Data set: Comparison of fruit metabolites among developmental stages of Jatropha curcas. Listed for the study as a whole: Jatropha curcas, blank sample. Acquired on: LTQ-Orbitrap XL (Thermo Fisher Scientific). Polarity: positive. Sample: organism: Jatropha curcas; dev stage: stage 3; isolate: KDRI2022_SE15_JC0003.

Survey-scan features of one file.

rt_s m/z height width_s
955 177.034 5.4e5 15
965 177.034 5.7e5 9
967 102.091 2.9e6 8
967 158.003 2.3e6 13
971 145.050 6.3e5 81
972 284.207 9.4e5 9
972 239.149 9.2e5 9
972 256.175 5.7e5 9
980 158.003 2.3e6 25
982 102.091 2.8e6 19
986 177.034 5.3e5 23
988 502.119 1.9e6 13
999 158.003 2.2e6 9
1001 208.060 5.0e5 9
1005 102.091 2.9e6 10
1005 355.102 1.5e6 8
1016 102.091 2.8e6 9
1018 158.003 2.3e6 11
1018 177.034 5.2e5 15
1022 102.091 2.9e6 13
1022 158.003 2.1e6 11
1027 599.161 3.5e6 13
1027 453.139 2.9e6 9
1027 200.092 1.5e6 7
1027 1013.272 5.2e5 9
1029 581.150 1.2e6 11
1029 135.102 9.1e5 11
1031 102.091 2.6e6 7
1035 205.097 2.2e6 8
1040 145.050 5.7e5 60
1042 315.071 2.1e6 10
1042 158.003 1.9e6 16
1042 502.119 1.8e6 10
1042 485.093 5.0e5 10
1050 102.091 2.6e6 7
1050 579.150 9.6e5 7
1050 331.102 4.8e5 9
1055 102.091 2.7e6 13
1055 1258.158 2.1e6 11
1057 725.208 1.3e6 9
1061 342.176 6.6e5 8
1065 102.091 2.7e6 13
1070 158.003 2.2e6 9
1072 215.608 6.3e5 7
1074 158.003 2.4e6 15
1085 102.091 2.9e6 39
1093 158.003 2.0e6 7
1097 583.166 3.8e6 13
1097 565.155 8.1e5 15
1097 725.208 7.2e5 11
1097 145.050 5.3e5 68
1098 957.084 6.0e5 9
1100 871.266 1.2e6 9
1102 257.138 5.7e5 8
1104 438.103 3.8e6 9
1104 158.003 2.0e6 22
1104 147.044 5.3e5 6
1106 983.064 7.0e5 13
1108 467.118 6.6e5 14
1110 147.044 5.6e6 5
1110 449.108 4.8e5 12
1111 339.107 2.0e7 8
1111 409.071 9.5e5 12
1111 701.166 6.7e5 10
1111 694.235 4.6e5 8
1113 147.044 6.2e6 7
1115 481.061 8.6e5 14
1120 102.091 2.5e6 8
1120 158.003 2.1e6 8
1124 102.091 2.8e6 10
1124 158.003 2.1e6 11
1132 102.091 2.8e6 7
1134 158.003 2.2e6 22
1134 177.034 4.8e5 22
1137 102.091 2.8e6 11
1137 997.079 1.0e6 18
1139 581.150 5.1e6 11
1144 291.086 6.2e6 9
1144 941.089 1.0e6 11
1144 1128.137 4.8e5 11
1148 102.091 2.7e6 18
1150 158.003 1.8e6 11
1152 369.118 1.8e6 11
1152 177.055 6.5e5 9
1154 437.144 1.3e7 9
1154 285.097 5.8e5 9
1159 467.082 3.4e6 9
1159 654.130 9.4e5 7
1164 970.116 3.4e6 18
1166 289.142 1.3e6 8
1169 783.067 2.0e7 15
1172 102.091 2.9e6 10
1177 941.089 2.8e6 10
1179 799.062 4.1e6 10
1179 1128.137 1.2e6 10
1179 986.111 8.1e5 12
1179 1171.169 6.2e5 10
1186 959.099 2.0e6 16
1187 1146.148 1.1e6 14
1187 1129.121 5.2e5 11
1189 158.003 1.6e6 11
1191 306.134 7.3e5 9
1193 102.091 2.6e6 9
1196 565.155 9.1e6 8
1200 102.091 2.7e6 7
1203 605.150 2.7e6 9
1203 299.076 1.4e6 9
1203 437.108 8.1e5 9
1203 965.090 5.4e5 11
1203 622.177 5.1e5 9
1205 102.091 3.1e6 9
1205 158.003 1.8e6 9
1215 988.127 2.2e6 25
1217 801.078 7.8e6 25
1219 102.091 2.8e6 16
1219 205.134 9.2e5 9
1220 158.003 1.7e6 21
1224 102.091 2.3e6 7
1226 957.084 2.6e6 14
1226 1144.133 1.4e6 12
1226 939.074 7.6e5 12
1234 449.108 1.7e7 10
1241 1122.127 5.3e5 21
1247 102.091 2.9e6 25
1249 158.003 2.0e6 23
1252 1184.128 9.2e5 14
1254 997.079 3.1e6 14
1254 111.117 9.7e5 7
1254 129.127 5.1e5 5
1257 449.108 1.0e7 8
1259 102.091 2.8e6 6
1262 102.091 2.6e6 5
1266 102.091 2.6e6 7
1266 158.003 1.7e6 25
1269 986.111 2.9e6 45
1269 102.091 2.8e6 13
1271 781.052 1.9e6 38
1277 619.093 1.5e6 10
1282 799.062 1.4e7 40
1286 102.091 2.7e6 10
1290 491.118 1.2e6 10
1296 413.182 3.1e6 8
1296 102.091 3.0e6 13
1297 158.003 1.7e6 10
1297 997.079 1.3e6 13
1302 398.177 5.2e6 7
1302 102.091 2.5e6 7
1302 795.346 5.8e5 7
1311 430.174 8.0e6 7
1313 158.003 2.1e6 24
1314 595.166 1.9e6 9
1316 415.169 5.4e6 9
1316 331.154 7.0e5 7
1316 829.331 6.2e5 9
1320 433.113 9.5e6 8
1320 589.155 8.3e5 9
1320 299.076 5.9e5 10
1320 437.108 5.0e5 10
1325 771.104 5.9e6 10
1325 958.153 1.5e6 10
1330 785.083 4.6e6 19
1330 972.132 1.4e6 21
1331 102.091 2.8e6 30
1333 433.113 1.5e7 8
1338 158.003 1.8e6 9
1343 158.003 2.0e6 15
1347 177.034 4.6e5 122
1353 449.108 9.7e5 9
1355 937.094 5.0e5 51
1360 158.003 2.2e6 19
1368 102.091 2.2e6 9
1368 684.311 1.2e6 9
1377 102.091 2.7e6 13
1385 102.091 2.6e6 9
1385 158.003 2.2e6 9
1388 102.091 2.5e6 7
1394 579.171 5.4e6 9
1396 451.123 5.9e5 9
1403 158.003 2.1e6 19
1407 815.094 6.4e5 15
1411 102.091 2.5e6 8
1411 158.003 2.1e6 8
1414 102.091 2.4e6 26
1426 158.003 2.0e6 19
1427 102.091 2.5e6 17
1427 373.222 1.4e6 8
1441 102.091 2.3e6 8
1445 753.093 6.5e5 13
1448 102.091 2.4e6 9
1450 158.003 2.0e6 41
1454 102.091 2.5e6 19
1474 158.003 2.0e6 11
1480 102.091 2.4e6 9
1489 158.003 2.0e6 24
1491 102.091 2.5e6 41
1514 158.003 1.9e6 26
1525 102.091 2.3e6 13
1532 158.003 1.7e6 24
1546 102.091 2.2e6 9
1555 345.061 1.8e6 9
1559 102.091 2.4e6 7
1564 102.091 2.4e6 11
1566 158.003 1.6e6 11
1570 158.003 1.6e6 26
1572 102.091 2.0e6 7
1575 102.091 2.4e6 18
1577 158.003 1.5e6 30
1579 102.091 2.3e6 9
1583 247.144 3.3e6 11
1601 252.217 3.0e6 13
1601 207.159 1.9e6 13
1601 224.186 8.8e5 13
1607 102.091 2.3e6 23
1614 102.091 2.4e6 17
1628 102.091 2.4e6 9
1635 102.091 2.4e6 13
1641 158.003 1.4e6 53
1665 102.091 2.2e6 8
1665 158.003 1.3e6 32
1669 102.091 2.6e6 17
1684 102.091 2.4e6 17
1690 102.091 2.3e6 8
1705 102.091 2.2e6 8
1709 102.091 2.5e6 15
1714 158.003 1.1e6 19
1720 102.091 2.1e6 8
1726 158.003 1.0e6 23
1730 102.091 2.0e6 8
1733 102.091 2.5e6 15
1745 810.916 2.1e6 922
1758 158.003 8.8e5 8
1760 102.091 2.3e6 17
1764 158.003 9.0e5 6
1767 102.091 2.2e6 8
1767 158.003 9.6e5 25
1777 102.091 2.4e6 13
1788 102.091 2.2e6 11
1800 102.091 2.4e6 11
1802 346.259 1.9e6 12
1802 293.211 1.4e6 12
1802 311.222 8.0e5 12
1802 275.200 7.7e5 12
1802 351.214 4.9e5 12
1807 102.091 2.2e6 8
1811 102.091 2.3e6 7
1818 102.091 2.1e6 23
1835 102.091 2.1e6 8
1839 102.091 2.3e6 19
1845 934.421 2.3e6 11
1845 467.714 1.4e6 11
1856 810.415 2.3e6 922
1856 158.003 6.5e5 19
1860 102.091 2.3e6 17
1862 102.091 2.3e6 6
1871 102.091 2.5e6 9
1877 102.091 2.3e6 17
1896 102.091 2.1e6 8
1901 102.091 2.5e6 6
1907 102.091 2.1e6 13
1915 102.091 2.1e6 8
1920 102.091 2.3e6 10
1928 102.091 2.2e6 8
1930 102.091 2.5e6 17
1934 102.091 2.1e6 8
1943 102.091 2.2e6 15
1969 102.091 2.2e6 15
1990 102.091 2.3e6 15
2002 102.091 2.0e6 11
2011 102.091 2.3e6 15
2015 102.091 2.5e6 7
2024 102.091 2.5e6 13
2032 102.091 2.3e6 13
2041 102.091 2.2e6 17
2063 435.250 1.7e6 73
2071 102.091 2.3e6 15
2074 102.091 2.2e6 15
2086 102.091 2.3e6 19
2091 230.248 1.2e6 11
2093 102.091 1.9e6 13
2099 102.091 2.5e6 8
2103 102.091 1.8e6 8
2110 102.091 2.2e6 8
2116 102.091 2.3e6 15
2118 540.612 8.9e5 823
2129 102.091 2.2e6 8
2135 102.091 2.4e6 13
2137 228.196 9.9e5 21
2142 102.091 2.5e6 7
2172 249.206 6.4e6 17
2172 294.264 3.2e6 21
2172 271.188 1.9e6 17
2172 266.233 1.6e6 17
2172 280.248 5.4e5 19
2184 102.091 2.3e6 29
2184 694.400 1.4e6 12
2184 677.374 1.0e6 12
2184 497.311 4.6e5 12
2184 353.268 4.6e5 12
2184 659.363 4.6e5 12
2188 102.091 2.3e6 10
2194 102.091 2.2e6 13
2208 1123.678 5.5e5 517
2209 253.086 6.6e7 13
2209 505.165 1.2e6 10
2211 253.091 7.6e5 11
2211 253.080 6.3e5 11
2217 403.229 7.2e5 18
2219 102.091 2.4e6 26
2222 767.503 7.8e7 14
2222 812.561 1.3e6 15
2222 784.530 9.3e5 15
2223 789.485 1.8e6 23
2225 805.459 6.0e5 20
2228 102.091 2.6e6 11
2229 102.091 2.4e6 29
2234 102.091 2.0e6 9
2249 102.091 1.9e6 9
2273 476.277 6.9e6 12
2273 102.091 2.0e6 16
2301 102.091 2.0e6 7
2303 520.267 1.5e6 13
2308 102.091 2.2e6 28
2332 102.091 1.9e6 8
2340 612.314 5.1e5 15
2342 595.287 1.5e6 15
2342 577.277 5.5e5 15
2346 102.091 2.2e6 23
2348 460.269 7.6e5 13
2350 415.211 5.8e5 13
2357 102.091 2.0e6 11
2359 102.091 2.0e6 11
2374 102.091 2.1e6 17
2374 293.211 5.5e5 11
2393 102.091 2.1e6 15
2398 102.091 2.2e6 8
2407 102.091 2.0e6 12
2411 864.555 6.2e6 12
2411 881.582 1.2e6 12
2412 886.537 1.4e6 16
2420 102.091 1.6e6 7
2423 102.091 2.2e6 16
2432 478.293 8.1e6 12
2440 518.324 7.3e6 16
2449 532.348 1.2e6 11
2449 497.311 1.2e6 11
2449 353.269 7.2e5 11
2468 102.091 2.2e6 13
2475 102.091 2.1e6 8
2481 478.293 7.5e5 13
2490 102.091 1.8e6 13
2490 522.283 1.1e6 18
2496 102.091 2.2e6 16
2498 293.211 1.4e6 11
2498 518.324 5.7e5 16
2499 102.091 1.9e6 7
2508 810.916 2.1e6 995
2508 102.091 2.0e6 5
2508 277.216 1.5e6 13
2514 102.091 1.8e6 7
2534 102.091 1.9e6 9
2555 485.287 5.7e5 36
2563 102.091 1.7e6 9
2576 102.091 2.0e6 15
2576 597.303 1.0e6 19
2587 102.091 1.9e6 13
2604 810.415 2.3e6 997
2604 540.946 9.1e5 827
2608 102.091 1.9e6 47
2612 293.211 1.5e6 13
2623 540.612 1.0e6 828
2645 102.091 1.6e6 13
2656 102.091 1.7e6 13
2664 102.091 1.7e6 11
2671 102.092 1.3e6 7
2683 102.091 1.6e6 15
2697 102.091 1.6e6 27
2713 520.340 6.3e6 28
2717 102.091 1.4e6 10
2725 102.091 1.5e6 20
2744 102.091 1.3e6 17
2755 102.091 1.3e6 11
2770 102.091 1.2e6 15
2794 102.091 1.2e6 17
2804 102.091 1.2e6 8
2824 102.091 1.1e6 9
2830 102.091 1.1e6 18
2840 433.235 2.9e6 33
2840 335.258 7.0e5 42
2840 450.262 4.6e5 42
2844 102.091 9.3e5 11
2859 102.092 7.1e5 7
2859 349.274 4.7e5 24
2862 353.269 6.9e5 11
2866 102.091 1.1e6 13
2883 102.091 1.1e6 19
2888 102.092 8.7e5 11
2901 102.091 7.9e5 28
2926 102.091 6.6e5 13
2929 102.091 7.6e5 7
2959 102.092 5.7e5 11
